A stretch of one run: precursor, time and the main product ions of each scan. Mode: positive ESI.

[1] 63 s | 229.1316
70.0139[287]
83.9969[68]
84.0329[67]
84.9917[99]
86.0493[618]
110.0291[58]
113.0668[189]
116.0303[1000]
117.0347[43]
129.0647[44]
141.0666[284]

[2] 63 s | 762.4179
129.0641[215]
136.0390[243]
181.0677[166]
215.1142[156]
239.1281[406]
240.1127[461]
241.1151[71]
257.1404[479]
275.0851[69]
292.1125[522]
293.1157[74]
343.2215[181]
368.1837[79]
420.1791[424]
421.1827[86]
471.2867[76]
548.2809[218]
762.4178[1000]

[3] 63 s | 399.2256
70.0140[62]
83.9966[61]
86.0493[184]
110.0297[99]
112.0455[57]
115.0461[73]
116.0300[280]
129.0280[143]
158.0596[494]
159.0626[46]
175.0889[338]
197.1014[802]
198.1045[98]
223.1313[54]
225.1001[46]
271.1581[66]
382.2005[60]
399.2259[1000]

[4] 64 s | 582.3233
84.0330[71]
129.0280[44]
129.0644[1000]
130.0675[79]
215.1143[514]
216.1179[62]
240.0761[56]
240.1127[204]
343.2210[102]
351.1539[112]
368.1815[83]
465.2399[82]
582.3234[621]

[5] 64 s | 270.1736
70.0135[41]
84.0332[71]
86.0494[65]
98.0157[229]
110.0288[91]
113.0666[56]
138.0913[95]
141.0666[144]
166.0910[106]
183.1203[684]
184.1237[68]
211.1189[1000]
212.1222[111]
253.1450[45]
270.1736[188]

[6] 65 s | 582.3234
84.0334[73]
129.0282[41]
129.0644[1000]
130.0677[80]
215.1143[502]
216.1170[59]
240.0762[57]
240.1122[185]
343.2212[101]
351.1544[93]
368.1819[83]
465.2401[93]
582.3234[604]

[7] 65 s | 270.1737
84.0332[60]
86.0492[52]
98.0158[218]
110.0282[67]
113.0667[70]
138.0915[100]
141.0668[141]
166.0918[99]
183.1203[673]
184.1236[72]
211.1191[1000]
212.1221[119]
253.1462[43]
270.1740[170]

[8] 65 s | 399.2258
70.0137[41]
83.9966[41]
86.0494[188]
110.0299[52]
112.0458[65]
115.0460[49]
116.0304[240]
129.0280[156]
130.0591[38]
158.0596[473]
175.0890[312]
188.0424[45]
197.1015[715]
198.1042[77]
271.1579[68]
357.2015[41]
382.1990[47]
399.2260[1000]

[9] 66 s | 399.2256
70.0143[59]
83.9970[60]
86.0492[195]
110.0293[82]
112.0461[66]
115.0464[64]
116.0304[201]
129.0278[141]
130.0601[55]
158.0596[494]
175.0890[349]
188.0424[77]
197.1016[787]
198.1048[90]
225.1008[46]
271.1572[63]
382.1981[54]
399.2263[1000]

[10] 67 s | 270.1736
70.0143[42]
84.0332[73]
86.0494[73]
98.0159[233]
110.0290[122]
113.0664[72]
138.0919[115]
141.0669[133]
166.0912[117]
183.1206[690]
184.1237[69]
211.1191[1000]
212.1221[113]
253.1447[48]
270.1735[175]

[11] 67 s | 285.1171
82.0045[69]
83.0124[66]
92.9992[40]
110.0298[1000]
111.0322[58]
120.0414[354]
121.0454[44]
130.0279[49]
144.0450[67]
146.0255[209]
159.0600[46]
166.0297[94]
188.0422[250]
212.0934[334]
213.0968[42]
257.1200[135]
268.0901[58]
285.1174[310]

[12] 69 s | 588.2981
129.0645[52]
187.0797[686]
188.0823[69]
198.0603[58]
202.0560[558]
203.0593[50]
257.1039[95]
259.0842[94]
268.0747[113]
275.1175[92]
285.1022[1000]
286.1040[142]
303.1142[669]
304.1165[101]
356.1808[73]
384.1775[271]
385.1786[55]
402.1891[90]

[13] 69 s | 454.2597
70.0140[91]
84.0328[47]
86.0493[47]
116.0310[59]
129.0647[364]
169.1030[50]
211.0829[60]
215.1143[1000]
216.1179[109]
229.1317[74]
240.1125[128]
254.1285[73]
337.1735[58]
454.2605[141]

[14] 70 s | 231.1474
70.0137[338]
72.0300[919]
73.0335[52]
84.0332[71]
86.0497[717]
110.0291[72]
116.0304[1000]
117.0337[70]
132.0652[86]
150.9346[47]

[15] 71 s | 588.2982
187.0795[658]
188.0820[66]
198.0608[64]
202.0559[558]
203.0595[52]
257.1044[94]
259.0839[116]
268.0742[118]
275.1173[102]
285.1021[1000]
286.1039[128]
303.1145[648]
304.1171[85]
356.1806[76]
374.1942[53]
384.1779[265]
385.1791[54]
402.1893[96]

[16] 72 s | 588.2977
187.0795[689]
188.0816[58]
198.0607[59]
202.0559[585]
203.0597[56]
257.1047[97]
259.0837[101]
268.0746[127]
275.1167[99]
285.1021[1000]
286.1036[151]
303.1143[707]
304.1164[103]
356.1813[85]
374.1929[48]
384.1781[276]
385.1793[58]
402.1893[108]

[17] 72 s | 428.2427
70.0139[86]
86.0496[84]
130.0123[134]
147.0420[514]
157.1007[151]
227.0796[121]
244.1079[1000]
245.1116[118]

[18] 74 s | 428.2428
70.0138[95]
86.0492[72]
130.0125[128]
147.0419[510]
157.1009[145]
227.0797[113]
244.1080[1000]
245.1113[119]

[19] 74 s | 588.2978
129.0648[79]
174.0571[57]
187.0795[703]
188.0818[68]
198.0609[70]
202.0561[555]
257.1043[87]
259.0836[113]
268.0741[123]
275.1170[85]
285.1022[1000]
286.1039[137]
303.1142[644]
304.1162[88]
356.1797[75]
384.1781[246]
385.1761[54]
402.1900[101]

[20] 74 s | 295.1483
70.0144[75]
84.0328[172]
86.0496[1000]
110.0296[299]
119.0105[125]
120.0413[432]
123.0053[187]
129.0647[236]
132.9226[77]
136.0394[820]
137.0430[71]
147.0101[118]
150.9344[98]
165.0228[471]
182.0520[184]
189.0468[163]
194.9725[74]
219.1378[107]

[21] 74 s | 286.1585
70.0138[673]
72.0301[54]
82.0034[55]
83.0130[69]
84.0327[139]
86.0498[106]
110.0297[1000]
112.0467[54]
116.0307[141]
120.0421[282]
127.0483[475]
129.0647[189]
155.0488[197]
156.0446[86]
166.0289[80]
212.0939[198]
229.1321[341]
268.0894[71]

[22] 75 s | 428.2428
70.0139[115]
86.0495[92]
130.0124[151]
147.0420[542]
157.1010[144]
227.0798[111]
244.1080[1000]
245.1111[123]

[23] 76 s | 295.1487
70.0143[110]
84.0334[148]
86.0495[974]
110.0298[294]
119.0091[135]
120.0411[342]
123.0054[269]
129.0649[172]
136.0393[1000]
137.0420[94]
146.0252[102]
147.0289[120]
150.9347[119]
165.0232[505]
182.0518[168]
188.0423[171]
189.0460[300]
219.1361[88]

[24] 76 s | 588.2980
129.0644[108]
187.0795[815]
188.0822[76]
198.0598[71]
202.0562[559]
257.1041[86]
259.0836[95]
268.0751[143]
275.1172[80]
285.1020[1000]
286.0999[114]
303.1140[686]
304.1153[83]
356.1806[89]
384.1774[255]
385.1769[67]
402.1896[113]
585.3317[67]

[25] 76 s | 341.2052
70.0140[622]
83.9973[273]
84.0337[538]
86.0491[462]
110.0298[1000]
116.0303[311]
127.0485[354]
129.0651[536]
130.0279[373]
130.0493[282]
136.0391[312]
147.0776[441]
155.0493[438]
171.0809[256]
239.1170[238]
244.1443[808]
284.1227[365]
309.1292[243]

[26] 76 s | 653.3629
84.0334[59]
129.0643[1000]
130.0668[51]
169.1031[244]
189.0952[64]
197.1015[286]
240.1124[145]
244.1077[307]
286.1590[499]
287.1635[71]
351.1539[105]
368.1822[125]
414.2634[104]
465.2393[127]
536.3177[101]
564.3128[236]
565.3133[68]
653.3628[997]

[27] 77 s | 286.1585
70.0139[595]
84.0331[180]
86.0498[159]
110.0295[1000]
111.0321[76]
116.0295[68]
120.0413[368]
127.0483[439]
129.0646[192]
130.0255[52]
136.0383[58]
143.0834[106]
155.0494[105]
156.0460[128]
166.0289[75]
212.0930[186]
229.1317[183]
257.1200[90]

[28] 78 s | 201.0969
83.9970[180]
84.0343[59]
86.0489[241]
98.9310[1000]
99.0110[433]
110.0295[275]
114.0509[85]
116.9455[567]
120.0406[79]
127.0138[77]
127.0489[423]
128.0683[70]
134.9596[443]
141.0651[58]
152.9742[327]
155.0486[651]
155.0861[57]
156.0480[53]

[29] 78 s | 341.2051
70.0138[635]
83.9959[167]
84.0334[430]
86.0489[425]
110.0295[1000]
116.0305[348]
127.0479[248]
129.0640[486]
130.0277[324]
130.0494[215]
136.0395[265]
147.0785[403]
155.0511[329]
156.0431[206]
231.0998[206]
244.1438[695]
284.1243[215]
341.2092[189]

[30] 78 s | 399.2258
70.0139[59]
86.0492[228]
110.0294[76]
112.0455[84]
115.0454[71]
116.0301[268]
129.0278[64]
130.0607[58]
156.0803[50]
158.0596[497]
175.0886[334]
197.1015[636]
198.1057[73]
201.0959[53]
225.0996[72]
271.1576[96]
382.1985[62]
399.2262[1000]

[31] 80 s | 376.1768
70.0139[348]
86.0499[86]
110.0296[71]
116.0302[387]
125.0320[58]
129.0655[62]
130.0117[55]
136.0394[1000]
137.0422[103]
147.0419[57]
153.0690[51]
229.1319[44]
233.1060[948]
234.1092[117]
239.1160[110]
261.1032[72]
279.1161[188]
312.1783[104]

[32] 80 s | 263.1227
70.0140[462]
84.0332[264]
86.0496[1000]
104.0095[113]
110.0298[206]
118.0243[66]
129.0643[281]
130.0491[235]
132.0439[132]
132.9946[99]
144.0455[134]
146.0255[235]
147.0782[277]
150.0241[87]
157.1016[219]
159.0603[121]
188.0427[245]
244.1450[438]

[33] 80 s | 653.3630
84.0332[57]
129.0647[1000]
130.0680[57]
169.1031[246]
197.1018[248]
240.1131[147]
244.1084[240]
286.1584[547]
287.1627[74]
325.2086[62]
351.1553[104]
368.1815[132]
414.2630[103]
465.2399[169]
536.3172[113]
564.3141[217]
565.3143[83]
653.3631[998]

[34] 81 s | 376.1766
70.0141[347]
86.0491[46]
116.0304[388]
120.0416[43]
129.0654[42]
136.0395[1000]
137.0430[81]
229.1317[50]
233.1060[900]
234.1088[140]
239.1165[50]
261.1042[88]
279.1166[200]
312.1754[64]

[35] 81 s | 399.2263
70.0140[52]
86.0495[201]
110.0297[70]
112.0459[82]
115.0460[71]
116.0302[282]
130.0605[48]
141.0305[43]
156.0800[55]
158.0599[502]
175.0892[409]
197.1017[560]
198.1046[73]
225.0999[66]
271.1581[109]
357.2009[45]
382.2005[48]
399.2263[1000]

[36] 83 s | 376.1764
70.0139[346]
116.0301[403]
136.0394[1000]
137.0432[93]
233.1064[909]
234.1096[132]
261.1046[83]
279.1166[180]
312.1769[43]

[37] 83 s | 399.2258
70.0141[67]
86.0493[205]
110.0302[50]
112.0457[84]
115.0461[59]
116.0303[256]
129.0280[41]
130.0606[49]
141.0308[50]
156.0799[67]
158.0599[494]
175.0893[341]
197.1016[625]
198.1051[55]
225.1001[64]
271.1590[99]
382.1989[52]
399.2265[1000]

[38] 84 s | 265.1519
70.0140[264]
84.0333[239]
86.0494[319]
110.0300[82]
129.0645[1000]
130.0483[82]
130.0674[74]
147.0788[120]
155.0847[47]
157.1008[149]
187.0797[320]
212.1144[72]
224.1517[58]
226.1313[47]
230.1268[166]
244.1435[322]

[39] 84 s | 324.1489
70.0140[101]
110.0295[76]
112.0455[86]
120.0412[119]
129.0648[60]
178.0606[78]
183.1210[63]
200.1248[130]
210.0638[93]
213.0621[92]
229.1312[77]
243.0217[57]
255.0882[62]
269.1435[63]
272.1167[1000]
273.1195[129]
292.1484[65]
303.0471[82]

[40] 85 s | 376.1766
70.0137[424]
116.0301[405]
136.0393[1000]
137.0425[82]
233.1062[849]
234.1087[111]
261.1047[71]
279.1168[178]

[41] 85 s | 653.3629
84.0331[64]
129.0645[992]
130.0678[67]
169.1028[278]
189.0955[59]
197.1020[271]
240.0768[68]
240.1122[142]
286.1593[538]
287.1621[104]
351.1555[102]
368.1818[137]
414.2629[105]
465.2399[180]
536.3165[106]
564.3127[249]
565.3160[87]
653.3633[1000]

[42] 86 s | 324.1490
70.0136[152]
110.0295[81]
112.0457[87]
120.0411[79]
155.0547[52]
178.0607[79]
183.1201[72]
200.1238[150]
210.0647[96]
213.0625[94]
229.1322[72]
255.0900[57]
269.1431[74]
271.1324[61]
272.1173[1000]
273.1188[118]
292.1486[80]
303.0477[68]

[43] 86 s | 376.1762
70.0137[464]
116.0305[450]
136.0393[1000]
137.0423[87]
233.1059[943]
234.1090[123]
261.1046[71]
279.1166[167]

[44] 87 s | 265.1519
70.0140[249]
83.9972[43]
84.0331[252]
86.0495[306]
110.0301[84]
129.0645[1000]
130.0488[92]
130.0668[73]
147.0779[146]
157.1013[163]
187.0794[318]
195.0864[50]
212.1145[79]
224.1525[77]
226.1309[41]
230.1272[168]
244.1444[290]
245.1474[50]

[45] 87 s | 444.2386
70.0140[210]
86.0495[153]
130.0120[116]
133.0236[91]
147.0420[474]
173.0981[314]
185.1372[94]
213.0622[170]
227.0796[123]
230.0906[797]
231.0938[90]
244.1080[1000]
245.1107[129]

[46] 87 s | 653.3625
84.0331[80]
129.0644[1000]
130.0674[76]
169.1029[276]
197.1012[269]
240.0748[86]
240.1128[172]
244.1074[102]
286.1591[518]
287.1606[99]
351.1554[97]
368.1819[130]
414.2629[111]
465.2395[140]
536.3162[101]
564.3116[268]
565.3127[75]
653.3625[988]

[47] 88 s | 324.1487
70.0141[126]
110.0299[73]
112.0458[76]
120.0412[76]
129.0649[54]
178.0602[87]
183.1192[59]
200.1243[134]
210.0637[81]
213.0615[78]
229.1310[67]
255.0885[53]
269.1434[54]
271.1329[53]
272.1170[1000]
273.1199[115]
292.1466[64]
303.0485[53]

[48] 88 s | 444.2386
70.0137[221]
86.0494[165]
129.0644[48]
130.0120[131]
133.0234[121]
147.0420[495]
173.0981[285]
185.1366[115]
213.0619[214]
227.0804[113]
230.0907[966]
231.0943[99]
244.1079[1000]
245.1117[105]

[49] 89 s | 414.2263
70.0138[117]
86.0493[90]
129.0643[57]
130.0123[160]
136.0396[40]
143.0826[197]
147.0420[586]
227.0795[122]
244.1080[1000]
245.1110[123]

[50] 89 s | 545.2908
70.0135[55]
74.0101[43]
119.0416[262]
153.0693[44]
171.0819[66]
195.0492[118]
199.0812[89]
202.0913[91]
212.0775[49]
213.0625[92]
215.1145[1000]
216.1176[127]
230.0906[774]
231.0938[78]
298.1602[65]
316.1724[271]
331.1471[229]
527.2781[61]

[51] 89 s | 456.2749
70.0137[66]
86.0491[84]
130.0125[107]
147.0418[452]
185.1359[107]
227.0795[97]
244.1079[1000]
245.1107[130]

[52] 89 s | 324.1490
70.0136[157]
84.0332[71]
110.0294[169]
112.0461[86]
120.0416[107]
129.0642[107]
136.0398[76]
155.0542[65]
183.0941[60]
183.1210[59]
200.1246[130]
210.0633[93]
213.0634[77]
229.1312[62]
255.0885[73]
269.1423[88]
272.1165[1000]
273.1194[132]

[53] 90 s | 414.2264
70.0139[143]
86.0495[110]
130.0125[216]
143.0827[219]
147.0421[655]
227.0793[119]
244.1080[1000]
245.1112[120]

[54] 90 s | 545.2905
70.0139[44]
119.0416[216]
171.0819[58]
181.0679[42]
195.0492[109]
199.0805[74]
202.0925[88]
212.0780[43]
213.0615[81]
215.1144[1000]
216.1182[125]
230.0906[703]
231.0934[84]
298.1600[69]
316.1721[209]
317.1751[50]
331.1478[200]
527.2788[43]

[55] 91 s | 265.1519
70.0138[301]
83.9962[56]
84.0332[248]
86.0493[469]
110.0295[140]
129.0645[1000]
130.0486[150]
130.0672[79]
147.0783[265]
157.1012[296]
187.0799[270]
195.0857[56]
212.1136[62]
224.1542[48]
226.1306[94]
230.1271[135]
244.1448[562]
245.1482[76]

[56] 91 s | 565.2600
70.0141[94]
136.0392[232]
145.0259[76]
147.0423[66]
157.0647[257]
185.0635[390]
186.0673[43]
207.0873[177]
224.0798[54]
234.0863[252]
235.0871[72]
242.0928[72]
313.1364[94]
331.1478[1000]
332.1504[178]

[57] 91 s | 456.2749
70.0135[92]
86.0492[93]
110.0298[41]
129.0647[44]
130.0131[100]
147.0419[427]
185.1364[83]
227.0795[82]
244.1077[1000]
245.1113[123]

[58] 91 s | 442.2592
70.0139[215]
86.0494[172]
129.0651[57]
130.0130[92]
133.0235[120]
147.0417[329]
169.1024[100]
173.0981[146]
185.1368[142]
197.1025[66]
213.0625[221]
227.0804[101]
230.0907[1000]
231.0940[104]
244.1080[657]
245.1108[51]
329.1681[58]

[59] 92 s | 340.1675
70.0139[276]
86.0496[121]
110.0297[1000]
130.0121[200]
147.0419[370]
155.0596[591]
186.0592[140]
227.0792[284]
244.1075[420]
248.0936[110]
249.0773[321]
266.1057[914]
267.1084[112]
288.0917[350]
305.1199[487]
306.1131[109]
323.1320[914]
324.1347[151]

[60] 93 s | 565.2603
70.0135[100]
136.0393[227]
145.0256[71]
147.0419[54]
157.0645[265]
185.0636[374]
207.0872[172]
224.0793[67]
234.0863[277]
235.0863[80]
242.0926[74]
244.0714[50]
313.1357[80]
331.1475[1000]
332.1506[156]

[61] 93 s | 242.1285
70.0135[173]
83.9969[992]
84.0334[169]
86.0493[1000]
98.9308[115]
110.0296[167]
113.0655[67]
116.9466[98]
120.0420[157]
129.0291[252]
129.0652[96]
141.0668[152]
152.0734[159]
169.1031[174]
181.0686[86]
197.1022[959]
198.1056[68]
225.1000[141]

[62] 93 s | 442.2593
70.0141[214]
86.0496[206]
110.0296[87]
129.0641[102]
130.0119[78]
133.0234[167]
147.0420[293]
169.1025[283]
173.0978[166]
185.1358[126]
197.1017[202]
211.1183[81]
213.0621[225]
227.0808[104]
230.0912[1000]
231.0947[128]
244.1078[604]
329.1674[171]

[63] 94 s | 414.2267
70.0139[135]
86.0496[89]
130.0125[196]
143.0828[202]
147.0421[619]
227.0795[124]
244.1081[1000]
245.1112[126]

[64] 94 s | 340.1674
70.0139[270]
86.0493[130]
110.0298[1000]
130.0124[212]
147.0422[372]
155.0597[576]
186.0592[138]
227.0795[264]
244.1081[389]
248.0931[103]
249.0779[312]
266.1057[914]
267.1089[119]
288.0923[310]
305.1201[490]
306.1129[104]
323.1326[880]
324.1351[134]

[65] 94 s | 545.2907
119.0420[244]
153.0691[46]
171.0814[51]
195.0499[104]
199.0815[69]
202.0925[84]
212.0778[45]
213.0620[89]
215.1147[1000]
216.1175[107]
230.0910[652]
231.0939[83]
244.1084[75]
298.1602[52]
316.1720[202]
317.1755[40]
331.1478[200]
527.2816[52]

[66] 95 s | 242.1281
70.0142[158]
83.9968[1000]
84.0329[145]
84.9987[61]
86.0495[905]
98.9311[54]
110.0293[88]
113.0662[89]
120.0415[102]
129.0283[125]
129.0630[50]
141.0318[61]
141.0666[142]
152.0726[88]
169.1024[197]
197.1017[925]
198.1034[118]
225.0992[93]

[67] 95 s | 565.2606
70.0139[105]
136.0393[272]
145.0260[79]
147.0424[74]
157.0647[252]
185.0634[405]
207.0878[180]
224.0793[66]
234.0863[256]
235.0869[73]
242.0911[81]
244.0708[47]
313.1348[100]
331.1479[1000]
332.1496[195]

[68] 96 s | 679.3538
110.0296[304]
147.0423[49]
155.0598[242]
186.0590[72]
244.1080[532]
245.1111[62]
249.0775[140]
266.1055[645]
267.1082[94]
299.1554[98]
305.1194[127]
323.1323[397]
324.1339[65]
408.2269[447]
409.2298[93]
436.2234[1000]
437.2261[234]
679.3546[948]

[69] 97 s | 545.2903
70.0140[55]
74.0095[50]
119.0418[263]
171.0820[59]
195.0492[103]
199.0810[79]
202.0932[111]
213.0619[71]
215.1146[1000]
216.1177[101]
230.0912[722]
231.0943[79]
244.1078[116]
298.1579[74]
306.1264[49]
316.1722[227]
331.1475[207]
527.2808[53]

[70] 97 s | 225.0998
70.0140[139]
82.0176[101]
83.9970[1000]
84.0332[384]
86.0486[616]
102.9268[69]
110.0299[149]
111.0143[72]
113.0645[118]
120.0409[120]
129.0679[65]
141.0651[175]
152.0733[106]
162.9868[88]
169.1017[87]
179.0865[127]
180.9985[89]
197.1018[181]

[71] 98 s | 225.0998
70.0141[250]
83.9966[1000]
84.0327[341]
86.0493[533]
104.0103[100]
104.9917[95]
110.0292[244]
113.0656[145]
116.0313[95]
120.0412[232]
129.0639[216]
138.9515[88]
140.9774[172]
141.0678[119]
152.0745[132]
169.1008[125]
181.0063[93]
197.1010[259]

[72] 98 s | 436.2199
84.0334[156]
86.0494[117]
110.0298[533]
129.0650[259]
155.0583[118]
156.0442[111]
203.0775[152]
211.0795[349]
244.1071[105]
244.1445[186]
266.1020[124]
308.1433[1000]
309.1458[137]
314.0653[234]
323.1306[102]
391.1852[720]
392.1897[166]
419.1858[214]

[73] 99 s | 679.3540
110.0297[329]
147.0415[55]
155.0597[253]
186.0591[76]
244.1078[556]
245.1107[71]
249.0774[166]
266.1057[658]
267.1088[83]
299.1550[105]
305.1198[130]
323.1319[418]
324.1346[67]
408.2268[441]
409.2292[95]
436.2232[1000]
437.2263[236]
679.3545[979]

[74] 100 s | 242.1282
70.0143[125]
83.9970[949]
84.0330[169]
86.0494[958]
98.9314[64]
110.0294[145]
113.0671[100]
120.0413[147]
129.0292[95]
129.0645[62]
141.0301[74]
141.0667[151]
152.0731[160]
169.1027[186]
181.0698[100]
197.1015[1000]
198.1053[86]
225.0998[119]

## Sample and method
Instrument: impact HD
Study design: Four DSMZ bacterial strains were cultured in four DSMZ media at two temperatures and extracted with methanol or water by C18 SPE. The exometabolome was profiled by LC-MS/MS to validate the predicted ngercheumicin nonribosomal peptide cluster of Photobacterium galatheae.
Run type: medium control
Setting: growth temperature 30 C
Extract: methanol
Medium: DSMZ medium 535
Project: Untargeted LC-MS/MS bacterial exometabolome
